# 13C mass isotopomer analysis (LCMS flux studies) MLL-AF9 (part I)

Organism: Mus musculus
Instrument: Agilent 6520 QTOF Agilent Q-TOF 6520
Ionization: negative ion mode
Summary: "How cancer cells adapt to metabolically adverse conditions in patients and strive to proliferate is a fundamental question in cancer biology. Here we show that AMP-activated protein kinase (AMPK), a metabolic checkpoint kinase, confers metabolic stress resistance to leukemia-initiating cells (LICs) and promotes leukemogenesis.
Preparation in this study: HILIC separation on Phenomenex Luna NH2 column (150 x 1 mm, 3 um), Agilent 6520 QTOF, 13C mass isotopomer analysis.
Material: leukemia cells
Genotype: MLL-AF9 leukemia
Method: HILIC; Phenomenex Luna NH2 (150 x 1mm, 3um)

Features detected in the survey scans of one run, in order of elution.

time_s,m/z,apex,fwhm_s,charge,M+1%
542,199.065,1.8e3,15,-,-
542,656.342,1.4e3,32,-,-
543,914.586,2.4e3,83,-,-
543,443.232,1.9e3,5,-,-
543,445.225,1.3e3,23,-,-
544,805.568,4.0e3,154,-,-
544,364.150,3.0e3,27,-,-
544,214.028,2.0e3,11,-,-
544,401.109,1.7e3,16,-,-
544,329.091,1.5e3,28,-,-
545,777.567,2.8e3,29,-,-
545,695.174,2.5e3,138,-,-
545,807.566,2.2e3,108,-,-
545,820.629,2.0e3,25,-,-
545,850.638,1.7e3,11,-,-
545,678.460,1.5e3,11,-,-
546,659.546,4.4e3,72,1,46
546,520.264,1.5e3,14,-,-
546,822.604,1.4e3,7,1,68
547,697.171,1.4e3,16,-,-
547,324.078,1.3e3,21,-,-
548,203.101,3.5e3,29,-,-
548,772.522,3.2e3,106,1,57
548,744.530,2.4e3,10,-,-
548,258.920,2.4e3,25,-,-
548,326.034,2.2e3,48,-,-
548,400.122,1.8e3,11,-,-
548,633.491,1.8e3,29,-,-
548,718.495,1.3e3,51,-,-
549,913.580,4.3e3,91,-,-
549,712.322,2.7e3,30,1,28
549,321.082,2.7e3,16,-,-
549,676.469,2.2e3,18,-,-
550,619.434,2.7e3,27,-,-
550,400.053,2.4e3,29,-,-
550,821.559,1.8e3,5,-,-
550,271.101,1.7e3,17,-,-
550,331.105,1.5e3,18,-,-
550,220.107,1.3e3,24,-,-
550,206.047,1.3e3,13,-,-
550,226.088,1.2e3,26,-,-
551,808.561,1.6e3,28,-,-
551,821.636,1.6e3,5,-,-
551,414.200,1.3e3,14,-,-
551,199.067,1.3e3,11,-,-
552,806.563,4.4e3,139,-,-
552,496.266,4.2e3,14,1,36
552,840.402,2.5e3,34,-,-
552,438.161,1.8e3,24,-,-
552,199.071,1.8e3,12,-,-
552,391.287,1.7e3,239,-,-
552,347.090,1.5e3,28,-,-
553,661.537,1.9e3,18,-,-
553,88.040,1.6e3,22,-,-
553,401.049,1.6e3,21,-,-
553,646.452,1.4e3,31,-,-
553,631.506,1.3e3,74,-,-
553,745.542,1.2e3,42,-,-
554,701.507,1.3e3,27,-,-
555,648.468,2.2e3,24,-,-
555,251.104,1.9e3,20,-,-
556,767.551,1.8e3,43,-,-
556,185.011,1.8e3,15,-,-
556,678.475,1.2e3,11,-,-
557,130.044,4.1e3,32,-,-
557,465.146,3.0e3,21,-,-
557,230.114,2.3e3,36,-,-
557,304.065,1.6e3,38,-,-
559,326.036,2.2e3,20,-,-
559,406.157,1.9e3,111,-,-
559,152.996,1.3e3,16,-,-
560,509.224,4.3e3,31,1,37
561,545.202,2.4e3,31,-,-
561,414.196,1.7e3,41,-,-
561,466.147,1.5e3,14,-,-
561,696.177,1.3e3,100,-,-
562,255.234,4.0e3,8,-,-
562,660.560,1.8e3,44,-,-
562,874.371,1.8e3,22,1,60
562,229.081,1.8e3,34,-,-
562,350.105,1.4e3,10,-,-
563,400.180,2.6e3,39,1,31
563,134.060,2.4e3,26,-,-
563,235.180,1.3e3,162,-,-
563,121.029,1.3e3,22,-,-
564,837.546,2.0e3,8,-,-
564,314.135,1.5e3,33,-,-
564,864.584,1.4e3,7,-,-
564,309.113,1.4e3,22,-,-
565,285.099,2.4e3,41,1,29
565,445.223,1.4e3,96,-,-
565,329.094,1.3e3,11,-,-
567,715.512,5.4e3,139,-,-
567,465.142,3.2e3,15,-,-
567,160.841,1.4e3,51,-,-
569,189.004,4.8e3,23,-,-
569,176.052,2.1e3,40,-,-
570,191.002,2.2e3,16,-,-
570,185.014,1.8e3,17,-,-
570,869.412,1.5e3,44,-,-
570,197.806,1.3e3,75,-,-
571,849.642,3.5e3,139,-,-
571,285.095,2.4e3,10,-,-
571,288.114,1.6e3,21,-,-
571,347.092,1.5e3,23,-,-
572,95.024,4.4e3,20,-,-
572,523.109,1.4e3,96,-,-
572,515.273,1.3e3,25,1,49
572,339.033,1.3e3,18,-,-
573,740.520,5.5e3,140,-,-
573,288.118,1.4e3,28,-,-
573,232.923,1.3e3,61,-,-
573,329.088,1.3e3,10,-,-
574,116.035,2.5e3,25,-,-
574,850.644,2.0e3,27,-,-
574,389.121,1.3e3,39,-,-
575,70.030,3.7e3,22,-,-
575,399.052,3.0e3,149,-,-
575,868.408,2.9e3,39,-,-
575,248.043,1.5e3,12,-,-
575,445.216,1.4e3,8,-,-
576,522.109,3.1e3,147,-,-
576,326.034,2.5e3,58,-,-
576,133.050,2.0e3,24,-,-
577,471.224,1.7e3,43,-,-
578,194.032,2.2e3,13,-,-
578,956.975,2.0e3,30,-,-
578,818.575,1.5e3,16,-,-
578,697.173,1.5e3,56,-,-
579,164.037,2.8e3,33,-,-
579,445.132,2.2e3,104,-,-
579,724.347,1.4e3,21,-,-
580,327.031,4.1e3,216,-,-
580,401.048,1.6e3,35,-,-
582,193.039,3.0e3,33,-,-
582,812.530,2.2e3,25,-,-
582,871.686,2.1e3,224,-,-
582,347.086,1.6e3,11,-,-
582,288.068,1.5e3,47,-,-
582,998.480,1.4e3,39,1,53
582,276.052,1.2e3,20,-,-
583,217.005,2.3e3,18,-,-
583,350.108,1.7e3,67,-,-
583,649.471,1.6e3,73,-,-
583,661.537,1.4e3,37,-,-
583,271.154,1.3e3,43,-,-
584,274.051,3.4e3,66,-,-
584,646.453,1.5e3,67,-,-
585,579.076,3.3e3,125,1,49
585,465.145,2.8e3,28,-,-
585,716.517,1.7e3,142,-,-
585,685.351,1.5e3,33,1,31
585,515.280,1.3e3,14,-,-
585,742.528,1.3e3,55,-,-
586,345.090,4.2e3,126,-,-
586,744.546,2.5e3,134,-,-
586,271.099,1.9e3,56,-,-
586,289.060,1.6e3,21,-,-
587,74.025,1.5e3,30,-,-
588,620.439,1.3e3,35,-,-
589,673.481,3.6e3,70,-,-
589,821.596,1.4e3,7,-,-
590,189.086,2.2e3,33,-,-
591,393.279,2.1e3,30,-,-
591,616.236,1.4e3,27,-,-
592,344.145,3.5e3,37,-,-
592,741.526,2.4e3,111,-,-
592,763.562,1.9e3,57,-,-
593,204.069,1.6e3,32,-,-
593,872.686,1.5e3,52,1,56
594,647.465,5.0e3,66,-,-
594,185.057,2.5e3,26,-,-
594,767.559,1.3e3,22,-,-
595,256.061,4.9e3,12,-,-
595,281.114,2.1e3,32,-,-
595,329.095,2.0e3,7,-,-
595,296.010,1.4e3,21,-,-
596,645.449,3.8e3,68,-,-
596,248.051,1.6e3,8,-,-
596,260.920,1.3e3,15,-,-
597,155.008,4.3e3,26,-,-
597,288.073,1.6e3,7,-,-
597,317.095,1.4e3,17,-,-
597,283.069,1.3e3,19,-,-
597,466.148,1.2e3,17,-,-
598,217.006,3.6e3,18,-,-
598,821.592,1.6e3,14,-,-
598,316.064,1.5e3,31,-,-
599,820.625,1.8e3,44,-,-
599,195.034,1.3e3,12,-,-
600,125.071,1.6e3,28,-,-
600,626.252,1.6e3,20,2,66
601,194.034,2.2e3,24,-,-
601,674.485,1.8e3,66,-,-
603,331.107,2.4e3,29,-,-
603,463.202,2.4e3,39,-,-
603,445.128,1.8e3,9,-,-
603,194.037,1.8e3,25,-,-
604,763.559,1.8e3,16,-,-
604,289.059,1.3e3,6,-,-
605,406.159,1.6e3,23,-,-
605,872.690,1.3e3,92,-,-
606,218.087,2.7e3,16,-,-
606,393.273,1.4e3,8,-,-
606,517.149,1.4e3,92,-,-
606,661.532,1.3e3,44,-,-
606,697.173,1.2e3,59,-,-
607,812.535,2.9e3,69,-,-
607,160.839,1.4e3,9,-,-
608,248.051,1.8e3,14,-,-
609,215.054,4.3e3,24,-,-
609,577.498,3.0e3,114,-,-
609,288.067,1.6e3,63,-,-
609,263.069,1.3e3,23,-,-
610,762.554,3.7e3,112,-,-
610,330.113,3.1e3,19,-,-
610,237.087,2.3e3,31,-,-
610,347.090,2.2e3,65,-,-
610,837.548,2.1e3,44,-,-
610,333.096,1.6e3,23,-,-
610,580.082,1.5e3,49,-,-
610,129.065,1.3e3,13,-,-
611,256.085,4.5e3,14,-,-
611,272.005,3.4e3,21,-,-
611,316.979,2.6e3,10,-,-
611,331.109,2.5e3,8,-,-
611,862.597,2.0e3,16,-,-
611,633.491,1.7e3,64,-,-
611,523.112,1.5e3,38,-,-
611,389.123,1.4e3,33,-,-
611,134.047,1.3e3,27,-,-
611,274.002,1.3e3,14,-,-
611,745.551,1.3e3,97,-,-
612,140.010,4.5e3,15,-,-
612,671.465,2.0e3,64,-,-
612,248.047,1.8e3,25,-,-
612,326.036,1.7e3,11,-,-
613,466.143,1.4e3,11,-,-
614,685.604,1.6e3,42,-,-
614,317.092,1.5e3,24,-,-
614,276.048,1.5e3,58,-,-
614,390.129,1.5e3,26,-,-
614,137.035,1.4e3,44,-,-
615,274.051,3.7e3,62,-,-
615,332.065,3.3e3,32,-,-
615,724.513,1.7e3,70,-,-
615,143.104,1.7e3,7,-,-
615,334.059,1.5e3,38,-,-
615,271.101,1.4e3,18,-,-
616,285.099,1.6e3,28,-,-
616,384.115,1.3e3,10,-,-
616,515.271,1.2e3,62,-,-
616,699.495,1.2e3,70,-,-
617,581.074,2.0e3,111,-,-
617,753.546,1.3e3,29,-,-
618,205.077,1.8e3,7,-,-
618,776.404,1.8e3,29,-,-
618,837.547,1.7e3,43,-,-
619,862.609,1.5e3,22,-,-
619,289.065,1.4e3,33,-,-
620,748.523,2.5e3,158,-,-
620,261.056,2.1e3,99,-,-
620,763.558,1.8e3,34,-,-
620,238.006,1.7e3,20,-,-
620,369.103,1.6e3,31,-,-
621,850.644,1.8e3,64,-,-
621,389.121,1.5e3,35,-,-
621,177.031,1.3e3,31,-,-
622,383.113,5.4e3,23,1,26
622,208.029,2.1e3,51,-,-
623,136.033,2.7e3,30,-,-
623,390.129,1.5e3,41,-,-
623,406.161,1.4e3,10,-,-
624,331.108,2.6e3,7,-,-
624,171.138,1.7e3,58,-,-
624,306.074,1.6e3,55,-,-
624,393.277,1.5e3,52,-,-
624,195.032,1.4e3,17,-,-
625,347.088,2.0e3,12,-,-
625,316.062,1.4e3,32,-,-
625,159.843,1.3e3,10,-,-
626,239.003,5.7e3,25,1,12
626,267.097,3.2e3,35,-,-
626,465.151,2.6e3,10,-,-
626,259.922,2.1e3,4,-,-
626,423.093,1.8e3,118,-,-
627,331.105,3.2e3,38,-,-
627,326.034,1.9e3,51,-,-
627,216.099,1.3e3,13,-,-
629,432.118,4.3e3,30,-,-
629,205.081,2.4e3,28,-,-
629,331.918,1.4e3,21,-,-
630,434.117,1.5e3,29,-,-
630,195.033,1.3e3,31,-,-
631,388.132,2.6e3,80,-,-
631,321.128,2.1e3,29,-,-
631,159.844,1.6e3,40,-,-
632,864.573,3.6e3,74,-,-
632,768.534,2.6e3,106,-,-
632,397.145,1.8e3,34,-,-
632,792.564,1.4e3,62,-,-
634,216.096,1.4e3,21,-,-
635,723.513,4.7e3,115,-,-
635,329.093,2.6e3,65,-,-
635,233.923,1.9e3,24,-,-
637,788.538,2.3e3,78,-,-
637,136.032,2.0e3,13,-,-
637,820.613,1.6e3,25,-,-
638,330.079,2.0e3,15,-,-
638,330.122,1.6e3,15,-,-
638,130.050,1.3e3,55,-,-
639,321.131,2.1e3,7,-,-
639,222.044,1.3e3,20,-,-
639,769.539,1.2e3,58,-,-
640,327.034,3.0e3,25,-,-
640,724.516,1.4e3,31,-,-
640,502.099,1.4e3,28,-,-
641,797.549,1.7e3,29,-,-
641,202.082,1.5e3,28,-,-
642,175.048,4.8e3,10,-,-
642,259.920,2.7e3,22,-,-
642,776.903,2.5e3,33,2,63
642,374.128,1.6e3,19,-,-
642,445.130,1.5e3,5,-,-
642,271.101,1.3e3,4,-,-
643,787.531,5.4e3,253,-,-
643,311.910,1.5e3,38,-,-
644,332.076,1.8e3,20,-,-
644,316.063,1.3e3,33,-,-
645,336.896,2.8e3,12,-,-
645,236.076,2.2e3,17,-,-
645,758.417,2.0e3,20,-,-
645,772.511,1.4e3,9,-,-
646,285.099,1.5e3,15,-,-
646,356.993,1.3e3,82,-,-
647,775.902,3.3e3,19,2,92
647,161.841,1.5e3,56,-,-
647,445.134,1.5e3,24,-,-
647,289.063,1.4e3,13,-,-
648,391.285,1.3e3,10,-,-
649,757.915,1.6e3,23,-,-
649,372.134,1.2e3,43,-,-
651,877.944,2.7e3,44,1,65
652,292.891,1.4e3,15,-,-
654,307.113,4.0e3,29,-,-
654,888.574,1.3e3,19,-,-
655,877.443,2.6e3,47,-,-
655,868.488,1.4e3,69,-,-
656,878.447,2.6e3,42,-,-
656,234.923,2.6e3,32,-,-
657,248.043,1.7e3,22,-,-
657,287.911,1.2e3,27,-,-
657,772.494,1.2e3,25,-,-
658,501.099,2.3e3,31,-,-
658,171.137,1.3e3,67,-,-
659,276.931,2.6e3,40,-,-
659,195.043,2.0e3,8,-,-
660,283.263,2.3e3,164,-,-
662,329.921,1.6e3,25,-,-
662,271.156,1.3e3,29,-,-
663,327.031,2.4e3,61,-,-
665,840.450,1.5e3,12,-,-
668,818.472,1.5e3,45,-,-
669,246.049,1.6e3,20,-,-
669,154.880,1.6e3,39,-,-
669,844.489,1.6e3,72,-,-
669,271.098,1.5e3,64,-,-
670,208.844,1.9e3,44,-,-
670,191.066,1.6e3,9,-,-
670,285.099,1.4e3,24,-,-
671,94.924,3.8e3,47,-,-
671,152.882,3.3e3,53,-,-
671,302.999,1.6e3,17,-,-
672,502.631,1.6e3,36,-,-
672,324.761,1.4e3,43,-,-
672,762.534,1.4e3,11,-,-
672,446.668,1.3e3,34,-,-
673,116.972,3.9e3,47,-,-
673,118.969,1.8e3,41,-,-
674,305.019,1.7e3,29,-,-
674,904.271,1.6e3,21,-,-
675,92.928,5.9e3,54,-,-
675,299.019,1.7e3,30,-,-
676,328.754,2.1e3,27,-,-
676,445.130,1.3e3,23,-,-
677,272.794,2.2e3,45,-,-
677,444.672,1.7e3,38,-,-
677,212.838,1.2e3,30,-,-
678,266.802,5.9e3,41,-,-
678,142.020,2.0e3,50,-,-
679,210.841,2.0e3,44,-,-
679,442.676,1.8e3,30,-,-
680,500.633,1.4e3,25,-,-
681,326.758,2.3e3,41,-,-
682,274.048,1.5e3,9,-,-
682,384.716,1.3e3,28,-,-
683,150.885,3.6e3,57,-,-
684,334.125,4.9e3,12,1,23
684,223.020,1.3e3,25,-,-
685,257.924,5.6e3,123,-,-
